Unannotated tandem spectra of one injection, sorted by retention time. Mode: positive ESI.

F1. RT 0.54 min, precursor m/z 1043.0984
105.0702 26
106.0745 3
122.0957 100
123.0993 13
266.9282 3
381.3420 3
922.0031 43
923.0090 14
924.0368 5
943.9769 3
995.9675 3

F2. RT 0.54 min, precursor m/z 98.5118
86.0062 7
87.0031 25
88.0230 44
90.9463 5
95.9734 4
96.0084 100
96.0925 4

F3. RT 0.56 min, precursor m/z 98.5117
87.0046 100
88.0224 14
90.9477 12
96.0090 97

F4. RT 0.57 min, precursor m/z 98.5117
80.0162 8
87.0034 49
88.0239 31
90.9478 12
95.0069 11
96.0080 100

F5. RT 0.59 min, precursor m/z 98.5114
87.0034 59
87.0891 7
88.0225 37
96.0094 100
96.0474 8
97.0089 16

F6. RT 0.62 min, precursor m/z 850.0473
183.9521 4
212.9164 6
245.9362 7
246.9164 11
247.9344 5
248.9220 6
263.9420 3
315.9539 4
319.9347 4
339.9362 3
515.9760 3
563.9591 5
564.9664 4
583.9861 4
655.9740 4
656.9776 4
675.9799 15
676.9894 4
807.9103 6
807.9974 100
808.9995 24
810.0077 4
850.0472 9

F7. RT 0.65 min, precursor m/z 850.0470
185.9509 5
245.9411 8
247.9296 4
266.9318 3
359.9460 3
451.9534 3
471.3118 3
523.9552 3
563.9819 5
583.9719 4
675.9888 8
807.9980 100
808.9957 17
850.0421 10

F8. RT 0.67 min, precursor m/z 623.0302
125.9920 13
185.9518 11
204.9713 16
243.9431 34
244.9239 16
245.9362 77
246.9221 33
247.9323 35
248.9146 16
254.9249 14
274.9325 13
285.9543 12
287.9503 19
289.9414 21
290.9258 13
329.9596 19
331.9516 33
333.9467 13
351.9629 12
393.9681 28
413.9745 23
415.9722 20
455.9861 12
475.9880 20
477.9889 21
540.0052 52
558.0261 23
623.0277 100

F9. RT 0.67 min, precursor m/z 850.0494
185.9422 3
245.9358 10
247.9324 3
248.9153 5
635.9544 4
675.9764 10
676.9861 3
694.0007 6
701.4666 4
808.0014 100
809.0051 22
850.0519 9

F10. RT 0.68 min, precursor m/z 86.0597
84.9590 15
86.0587 100

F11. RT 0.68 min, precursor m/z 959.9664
95.0439 11
191.0800 14
247.9474 12
263.8878 12
266.0201 10
266.9227 11
270.9477 10
292.9331 9
321.9243 20
331.9800 11
355.9233 11
401.9652 11
419.4322 16
447.9229 11
526.6658 14
540.3279 10
628.3265 11
653.3566 9
710.6868 13
790.8544 12
902.0370 18
921.9910 20
940.9973 11
941.4656 12
941.9890 12
950.0076 12
957.9964 100
959.9667 16

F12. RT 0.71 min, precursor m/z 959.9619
189.9545 15
212.9184 13
250.9080 16
250.9342 15
263.0643 11
334.8540 14
351.9315 13
363.8172 13
423.9884 13
432.9172 13
540.0564 12
540.3865 14
545.9628 11
578.9770 11
595.0568 22
611.4725 14
634.3739 11
659.9907 11
661.8050 13
713.9719 11
869.0629 11
881.9881 11
895.8137 12
902.0126 11
922.0095 15
940.9193 11
942.5139 15
957.9828 100

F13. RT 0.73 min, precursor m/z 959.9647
143.0102 9
236.9618 9
247.9316 13
270.9454 11
284.8892 8
344.9848 9
350.9507 8
366.0427 9
394.8908 10
395.9845 10
434.9830 16
454.9242 14
464.0035 10
481.9352 9
615.6832 14
642.8217 10
657.9435 12
677.9443 11
698.8952 11
709.3623 9
745.8390 13
825.9854 13
922.0110 31
931.3639 10
940.9750 18
941.4818 10
957.8760 16
957.9966 100

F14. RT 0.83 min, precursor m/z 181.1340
85.0734 16
86.9717 8
88.9191 7
95.0516 10
97.9843 8
100.9934 8
103.0269 10
108.9556 8
112.0776 14
113.9640 24
115.0557 10
117.9564 8
131.9768 18
137.0560 9
138.0877 8
140.0567 9
141.9568 8
146.9585 7
147.0906 9
150.9314 8
153.1425 51
154.1417 13
159.9639 18
162.0838 14
163.0948 7
170.0127 8
175.9881 8
181.1347 100

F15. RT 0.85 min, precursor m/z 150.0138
97.0318 17
97.9855 10
98.9915 18
99.0039 29
105.0317 25
105.0681 49
115.9957 18
118.0373 13
121.9783 10
125.9602 12
131.0357 17
131.9493 13
132.0034 16
135.1052 11
136.1005 11
137.0303 16
146.0226 21
146.0407 21
148.0297 17
150.0155 100

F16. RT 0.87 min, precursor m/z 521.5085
206.9303 11
219.0259 10
237.9577 15
246.9237 12
270.9646 10
345.0939 13
385.9901 17
387.0327 22
387.4611 15
395.4874 44
395.7115 13
404.4903 26
433.9860 15
442.4704 24
442.7251 10
443.0179 12
451.4903 100
451.9934 42
460.4929 14
463.8859 10
480.8815 13
488.4944 10
498.4590 10
498.4953 29
498.7227 13
507.5031 46
509.6143 12
510.0014 11

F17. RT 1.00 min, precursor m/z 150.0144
81.9426 7
99.0050 13
105.0329 10
105.0694 22
121.0236 10
121.0788 15
122.0339 15
128.0237 14
129.0379 9
133.9713 7
139.0331 10
142.1290 12
143.9946 7
145.0335 9
146.0341 18
146.9585 10
150.0134 100

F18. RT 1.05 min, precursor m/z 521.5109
184.9707 10
210.9180 10
241.0997 9
254.9463 11
281.9087 9
287.9742 9
303.0388 10
339.9786 11
395.4767 24
397.8294 12
404.9893 10
431.9558 12
437.4339 12
442.4821 27
443.5045 11
451.4924 80
452.0399 18
460.9959 11
462.8088 11
493.9427 13
498.4370 11
498.4931 38
498.9927 10
503.5739 14
507.5036 100
508.0024 29
509.0128 11
516.9981 20

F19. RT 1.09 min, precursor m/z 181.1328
81.0690 10
83.0534 11
85.0748 10
90.9465 12
97.0758 17
99.0424 12
105.0228 17
111.0911 11
112.0755 22
113.0734 11
115.9832 11
121.0755 18
128.9506 15
131.9738 25
135.0024 13
135.1203 11
136.9557 12
138.1200 11
150.0307 11
151.0316 11
152.0705 10
153.1406 100
155.0007 10
159.9747 63
167.0989 15
177.9601 11
177.9784 35
181.1350 82

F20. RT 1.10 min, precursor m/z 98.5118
79.0156 5
81.0295 5
86.0047 8
87.0029 70
88.0225 47
90.9473 4
93.9481 8
95.0113 5
96.0101 100
97.0079 12

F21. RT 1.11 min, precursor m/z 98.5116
77.9963 7
79.0159 8
87.0038 33
88.8793 9
88.9493 6
96.0093 100
97.0098 9

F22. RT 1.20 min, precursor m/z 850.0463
173.0093 5
175.9904 5
227.9326 9
228.9285 6
232.9236 6
243.9407 6
244.9255 5
245.9381 13
246.8810 4
246.9200 11
256.9610 8
299.9315 7
318.9398 4
319.9409 6
332.9790 5
359.9494 6
360.9253 5
431.9578 5
468.0005 5
547.9880 5
563.9523 10
656.9788 7
675.9125 5
675.9872 13
676.9849 11
808.0037 100
809.0133 27
850.0479 13

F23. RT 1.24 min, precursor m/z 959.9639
188.9588 14
197.1347 12
234.9195 19
247.9311 14
248.8958 14
264.9325 12
269.9709 14
301.8981 13
395.9226 17
416.8541 12
431.8190 17
466.2545 16
476.4323 15
494.8714 19
496.9855 13
504.7128 12
535.8641 14
544.7936 17
559.9296 12
604.9047 13
664.8668 13
747.6628 15
761.7664 16
793.5303 13
877.6365 16
921.9698 13
941.9453 20
958.0001 100

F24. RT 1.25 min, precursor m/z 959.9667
80.9499 10
155.0696 10
224.9384 11
228.9057 10
236.9440 10
238.8584 11
281.9175 10
283.9652 12
313.9124 9
321.9293 10
348.8701 11
433.5082 10
446.9506 10
447.9171 13
484.4333 9
488.9418 10
539.3871 11
556.7742 12
564.9009 10
584.8271 9
615.5931 11
691.9327 10
712.9250 12
753.7131 11
895.7981 10
922.0127 17
923.0037 11
957.9957 100

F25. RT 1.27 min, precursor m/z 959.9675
180.0632 12
180.9907 13
245.9354 14
246.9693 16
247.9377 14
276.9735 13
286.1866 12
295.9777 11
366.9511 17
435.9586 15
459.9556 13
480.8758 12
487.6691 10
533.0082 18
558.8121 14
565.9487 12
604.3423 14
660.3193 14
677.9869 16
768.3467 12
770.9005 12
786.7633 12
825.9710 15
880.3078 11
921.9628 19
940.9808 18
949.8286 12
957.9893 100

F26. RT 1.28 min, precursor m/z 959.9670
164.9476 12
247.9331 28
264.9382 14
266.9377 16
281.9958 18
299.9102 11
309.0775 12
321.9200 16
328.9619 12
345.9370 17
352.9545 16
357.9136 21
370.7929 11
447.9202 11
449.9109 13
512.8453 12
601.9462 20
622.7479 15
667.9068 13
710.7510 14
713.9545 11
752.7429 13
789.9946 15
790.0446 12
825.9838 21
857.8146 12
949.9646 16
957.9791 100

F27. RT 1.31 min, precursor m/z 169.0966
84.0415 12
84.9605 28
99.0582 8
102.9700 8
113.1075 17
123.0467 7
127.1689 7
128.0726 17
129.0357 9
129.9594 9
140.1307 28
144.9528 10
145.0568 4
146.0217 12
148.0090 8
169.0978 100

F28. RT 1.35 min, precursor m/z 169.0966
80.9447 8
83.0865 9
84.0429 9
84.9603 12
85.9527 6
86.0595 7
86.9601 6
88.0244 10
88.9533 9
97.0639 7
113.0971 7
116.9575 5
125.9528 9
137.0761 8
140.1183 7
140.9827 9
141.0655 6
141.0981 9
143.9817 8
150.0699 7
151.0857 9
152.1127 11
161.0270 10
165.9873 6
169.0991 100

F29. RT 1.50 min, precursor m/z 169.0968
79.0528 7
86.0311 8
98.0591 7
107.0850 6
108.0405 9
109.0453 7
122.0790 13
124.0529 6
124.1103 9
125.9901 10
126.0623 9
126.0840 9
126.9880 7
128.0852 10
130.0056 12
133.0621 6
134.9937 13
140.1202 7
141.1126 11
142.0457 6
143.1103 8
144.9656 11
146.0170 7
148.0155 12
150.0547 7
155.9771 8
169.0962 100

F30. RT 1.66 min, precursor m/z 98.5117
77.9976 13
83.0464 5
87.0029 38
90.9423 4
96.0090 100

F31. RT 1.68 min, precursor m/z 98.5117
80.9427 8
83.0318 6
86.0061 7
87.0043 68
88.0196 6
88.9505 3
90.9365 4
96.0085 100

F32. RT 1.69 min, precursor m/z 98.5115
86.0064 8
87.0032 38
88.0217 6
96.0094 100

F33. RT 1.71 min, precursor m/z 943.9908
122.0937 8
145.0135 3
197.1321 4
211.0622 3
321.9185 3
342.9006 3
352.9163 3
363.8022 3
365.7924 3
371.9431 3
374.8417 3
390.0215 2
444.4917 2
471.1764 2
471.7825 2
517.8873 3
538.7829 2
573.4199 3
594.8613 2
617.6342 3
622.9680 3
641.3574 3
650.0443 4
683.8369 3
709.7521 3
902.0160 3
941.4791 3
943.9874 100

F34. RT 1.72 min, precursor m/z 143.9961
79.0197 17
81.0335 16
83.9426 13
84.0406 23
84.9565 36
85.0638 13
86.0558 18
90.9509 13
94.0013 15
99.0444 100
100.0457 17
100.0744 16
102.9716 16
103.0365 21
105.0303 12
109.0294 26
112.0219 14
116.9643 15
117.0387 13
119.1305 18
120.0227 30
121.9668 20
122.0159 25
126.0554 15
127.0389 42
138.0528 12
138.9917 12
140.0262 30

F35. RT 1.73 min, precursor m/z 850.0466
153.0021 3
175.9859 7
180.9766 3
185.9451 4
210.9278 3
232.9217 6
234.9659 5
244.9366 3
245.9385 17
246.9230 19
260.8597 4
293.9680 4
299.9257 4
319.9345 7
328.9745 4
409.9781 3
431.9678 4
563.9690 5
583.9763 4
644.0115 7
655.9776 4
657.8340 3
675.9822 17
808.0027 100
808.1013 3
808.9422 4
809.0090 13
850.0339 6

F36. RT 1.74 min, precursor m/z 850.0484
149.9338 4
174.0022 4
183.9490 4
243.9434 3
244.9221 4
245.9381 10
246.9168 7
247.9330 5
248.9138 3
251.1490 4
263.9238 4
263.9738 4
283.0968 3
337.9539 4
349.0341 4
401.0526 4
428.3644 3
543.9532 4
644.0239 4
655.9795 4
675.9955 12
693.9779 3
807.8861 5
808.0004 100
808.9641 4
809.0146 29
810.0024 5
850.0513 14

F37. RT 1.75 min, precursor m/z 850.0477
173.9997 4
228.0604 4
232.9187 6
236.9565 3
244.8641 4
245.9391 19
246.9222 12
247.9454 6
249.8988 5
267.9457 6
299.9299 4
319.9347 6
320.9233 4
359.9476 4
386.8897 4
431.9405 6
434.8818 4
543.9501 6
543.9711 6
563.9717 5
647.7855 4
655.9683 4
675.9731 8
695.9700 4
807.9941 100
809.0017 23
810.0025 4
850.0367 13

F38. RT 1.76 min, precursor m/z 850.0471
236.9626 3
244.9253 3
245.9365 6
247.9327 4
248.9185 11
299.9359 8
319.9347 7
370.9763 3
543.9607 4
563.9269 3
563.9708 5
675.9839 7
693.9931 11
808.0018 100
808.0870 6
809.0035 17
850.0532 13

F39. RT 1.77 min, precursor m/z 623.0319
204.9709 26
212.9186 19
241.9417 17
243.9400 53
244.9254 21
245.9380 93
246.9196 41
247.9334 37
264.9298 15
269.9401 17
274.9313 26
285.9529 28
287.9426 18
289.9427 30
290.9251 28
309.9538 23
331.9535 39
351.9595 30
393.9681 67
411.9814 20
413.9771 55
415.9761 16
455.9854 18
475.9955 34
477.9883 26
540.0103 47
558.0183 22
623.0314 100

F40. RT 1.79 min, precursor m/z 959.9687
181.1054 11
193.0072 10
228.9146 10
241.9949 14
247.9268 37
249.9098 17
252.1500 11
267.1311 11
270.9320 10
337.9446 10
370.9727 13
374.7351 11
391.9179 11
466.7739 11
487.2799 19
535.8738 10
607.9116 9
643.6909 11
651.8202 10
663.0535 11
682.3690 12
691.9920 11
734.7295 12
825.9689 14
892.7633 13
921.9825 10
951.0097 11
957.9947 100

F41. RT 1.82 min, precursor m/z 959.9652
223.1058 11
239.1591 10
251.1340 10
260.9592 11
265.9344 14
273.1142 10
319.9315 14
397.9301 10
422.0089 10
427.4850 10
450.9165 13
455.7731 16
457.9427 11
484.8124 11
539.9398 15
637.3283 13
670.6992 12
671.7836 14
690.2770 13
710.8387 23
713.9602 29
770.8824 11
813.2416 12
825.9699 26
922.0093 26
942.4799 10
950.4912 12
957.9924 100

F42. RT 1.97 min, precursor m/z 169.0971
96.0768 4
97.0078 12
102.9639 10
113.0661 7
113.1123 10
123.1191 9
128.0704 7
130.0206 9
133.0186 17
138.1093 10
139.9862 8
140.1276 17
141.1014 21
142.1247 9
152.1058 9
154.9681 9
160.9736 6
165.9697 11
166.0257 6
169.0968 100

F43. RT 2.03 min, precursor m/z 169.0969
83.9772 7
84.9568 7
86.0975 7
98.0899 7
109.0316 5
111.0430 7
114.0194 8
123.0547 7
125.0355 9
127.0376 5
128.0230 10
128.0691 7
129.0078 7
130.0067 10
133.0737 5
134.0425 9
139.9811 6
140.1198 9
145.0612 7
146.0169 10
146.9885 5
148.0188 7
150.0185 6
151.0911 10
153.9888 7
166.0165 7
167.0172 7
169.0962 100

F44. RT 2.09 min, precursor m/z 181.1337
84.9562 7
89.9396 11
95.9748 9
97.9686 17
108.0438 16
111.1001 9
112.9590 8
113.9612 14
115.9445 9
116.9466 12
122.0560 10
125.9497 9
129.9542 7
131.9704 29
140.9601 8
145.1020 10
148.9711 13
150.9524 7
152.9504 7
153.1125 17
153.1369 51
153.9554 7
157.9726 8
159.9688 85
167.0124 11
172.1553 8
177.9778 13
181.1328 100

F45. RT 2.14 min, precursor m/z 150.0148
98.0606 8
99.0046 20
104.0123 8
105.0313 8
105.0693 41
106.0663 9
116.9699 11
119.0234 11
122.0168 13
122.0611 10
122.0903 10
123.0300 9
124.1010 7
126.9966 10
127.0284 10
128.0213 9
134.9963 8
141.0234 7
145.0518 10
146.0277 8
146.9270 11
147.0311 9
150.0138 100

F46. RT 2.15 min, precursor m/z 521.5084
170.9608 13
173.9913 10
219.0214 10
247.9097 15
247.9327 14
252.0365 9
303.1190 9
321.9271 15
341.9821 10
344.9183 9
395.9837 16
404.4932 10
406.9942 8
426.5051 10
434.9415 10
451.1551 10
451.4878 68
451.9546 10
453.4503 21
453.9431 15
460.4879 12
462.9958 12
466.8831 9
498.5020 10
498.6881 11
507.5003 100
508.0040 15
516.5008 14

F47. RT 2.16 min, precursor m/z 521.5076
167.9605 11
175.0238 11
176.9068 11
185.9516 12
219.0374 14
247.9307 39
270.9770 13
278.9631 12
294.8040 12
321.9355 17
327.9677 14
335.7935 13
340.9320 13
395.4677 31
404.4852 37
406.9856 16
411.9041 20
442.9919 12
451.4399 11
451.4919 100
451.8712 12
451.9814 14
460.5105 15
498.4940 47
498.6626 19
507.5017 94
508.0036 26
508.4941 12

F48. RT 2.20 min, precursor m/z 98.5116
79.0156 6
87.0033 83
88.0210 28
95.0095 8
96.0099 100

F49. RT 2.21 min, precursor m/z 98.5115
80.0126 9
87.0056 50
87.0608 7
88.0205 21
96.0088 100

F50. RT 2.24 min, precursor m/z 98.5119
86.0059 11
87.0039 76
90.9461 7
95.0137 12
96.0078 100

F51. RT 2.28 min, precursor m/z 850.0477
152.0576 5
185.0433 5
229.9547 4
233.9829 5
243.9472 5
245.9378 15
247.1181 4
266.9282 3
284.9026 4
319.9379 7
339.9371 4
406.3684 3
417.0582 5
447.0237 4
471.9475 3
543.9601 4
555.0276 4
563.9576 6
571.7424 4
589.7924 4
635.9832 5
647.5480 3
655.9767 6
675.9849 11
807.8775 4
807.9988 100
809.0054 19
810.0078 4

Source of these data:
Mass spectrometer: maXis 4G
Sample: run type: blank
Data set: AMG Bloom Attack
Tags: bacteria, cultures, bloom
Accession: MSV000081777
